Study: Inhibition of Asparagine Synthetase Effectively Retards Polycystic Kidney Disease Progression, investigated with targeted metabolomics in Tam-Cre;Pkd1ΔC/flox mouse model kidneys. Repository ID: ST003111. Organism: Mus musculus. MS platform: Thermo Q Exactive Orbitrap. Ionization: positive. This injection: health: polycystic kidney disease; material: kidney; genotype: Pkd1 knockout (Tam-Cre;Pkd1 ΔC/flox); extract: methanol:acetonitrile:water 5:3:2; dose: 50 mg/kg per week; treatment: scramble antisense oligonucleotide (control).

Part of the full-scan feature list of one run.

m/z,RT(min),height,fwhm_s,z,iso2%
362.254,1.84,2.3e5,2,-,-
195.138,1.84,2.3e5,6,-,-
229.143,1.84,2.1e5,6,-,-
290.160,1.84,2.1e5,3,-,-
213.149,1.84,2.1e5,6,-,-
286.201,1.84,2.1e5,1,-,-
305.111,1.84,2.0e5,1,-,-
392.228,1.84,1.9e5,1,-,-
365.193,1.84,1.6e5,1,-,-
198.112,1.84,1.4e5,4,-,-
334.165,1.84,1.2e5,1,-,-
265.143,1.84,1.0e5,2,-,-
239.139,1.85,2.0e6,1,1,-
165.530,1.85,1.1e6,1,2,-
204.105,1.85,9.9e5,1,-,-
289.027,1.85,9.5e5,1,-,-
242.139,1.85,8.9e5,2,-,-
176.071,1.85,6.8e5,2,-,-
91.054,1.85,6.2e5,1,-,-
294.006,1.85,4.5e5,1,-,-
211.133,1.85,4.2e5,5,-,-
245.138,1.85,4.0e5,2,-,-
264.127,1.85,4.0e5,1,-,-
290.178,1.85,3.9e5,1,-,-
330.054,1.85,3.4e5,1,-,-
265.097,1.85,2.8e5,2,-,-
244.096,1.85,2.4e5,1,-,-
271.165,1.85,2.2e5,2,-,-
238.105,1.85,2.0e5,1,-,-
345.227,1.85,1.9e5,1,-,-
133.052,1.85,1.9e5,2,-,-
283.190,1.85,1.8e5,3,-,-
330.227,1.85,1.8e5,2,-,-
204.123,1.85,1.5e5,3,-,-
940.984,1.85,1.4e5,3,-,-
195.079,1.85,1.3e5,1,-,-
128.107,1.85,1.2e5,2,-,-
177.127,1.85,9.5e4,3,-,-
120.081,1.85,9.4e4,1,-,-
141.091,1.85,8.9e4,6,-,-
139.075,1.85,8.2e4,2,-,-
308.153,1.85,9.0e5,1,-,-
118.086,1.85,5.2e5,33,-,-
130.065,1.85,3.7e5,1,-,-
268.118,1.85,2.1e5,1,-,-
270.042,1.85,2.0e5,1,-,-
278.106,1.85,1.8e5,1,-,-
461.010,1.85,1.7e5,1,-,-
164.523,1.85,1.7e5,1,-,-
214.144,1.85,1.4e5,3,-,-
287.233,1.85,1.3e5,1,-,-
247.087,1.85,1.3e5,1,-,-
249.185,1.85,1.3e5,2,-,-
295.158,1.85,1.2e5,1,-,-
297.169,1.85,1.2e5,5,-,-
186.044,1.85,1.0e5,1,-,-
119.029,1.85,9.4e4,8,-,-
153.127,1.85,8.5e4,2,-,-
263.164,1.85,8.2e4,2,-,-
349.989,1.86,1.1e6,2,1,-
299.149,1.86,5.6e5,1,-,-
246.134,1.86,5.3e5,1,-,-
293.150,1.86,4.8e5,1,-,-
308.963,1.86,4.5e5,2,-,-
90.008,1.86,4.0e5,1,-,-
402.285,1.86,3.1e5,1,-,-
272.033,1.86,2.8e5,2,-,-
255.074,1.86,2.8e5,1,-,-
257.168,1.86,2.4e5,2,-,-
444.296,1.86,1.8e5,2,-,-
223.100,1.86,1.7e5,2,-,-
492.187,1.86,1.7e5,1,-,-
265.180,1.86,1.6e5,4,-,-
135.081,1.86,1.5e5,1,-,-
371.204,1.86,1.5e5,2,-,-
387.201,1.86,1.3e5,1,-,-
231.006,1.86,1.3e5,1,-,-
326.973,1.86,1.2e5,2,-,-
274.028,1.86,1.2e5,2,-,-
360.184,1.86,1.1e5,1,-,-
215.164,1.86,1.1e5,1,-,-
367.175,1.86,1.0e5,1,-,-
385.147,1.86,1.0e5,1,-,-
363.165,1.86,9.1e4,1,-,-
133.975,1.86,8.6e4,7,-,-
111.081,1.86,8.1e4,2,-,-
244.154,1.86,1.0e6,2,1,-
332.243,1.86,7.4e5,1,-,-
268.154,1.86,4.7e5,2,-,-
299.128,1.86,3.7e5,1,-,-
165.076,1.86,3.1e5,1,-,-
169.122,1.86,3.1e5,4,-,-
166.106,1.86,2.7e5,1,-,-
184.097,1.86,2.1e5,2,-,-
321.131,1.86,1.9e5,2,-,-
271.985,1.86,1.5e5,1,-,-
315.144,1.86,1.5e5,2,-,-
184.133,1.86,1.4e5,2,-,-
224.059,1.86,1.3e5,4,-,-
250.144,1.86,1.3e5,2,-,-
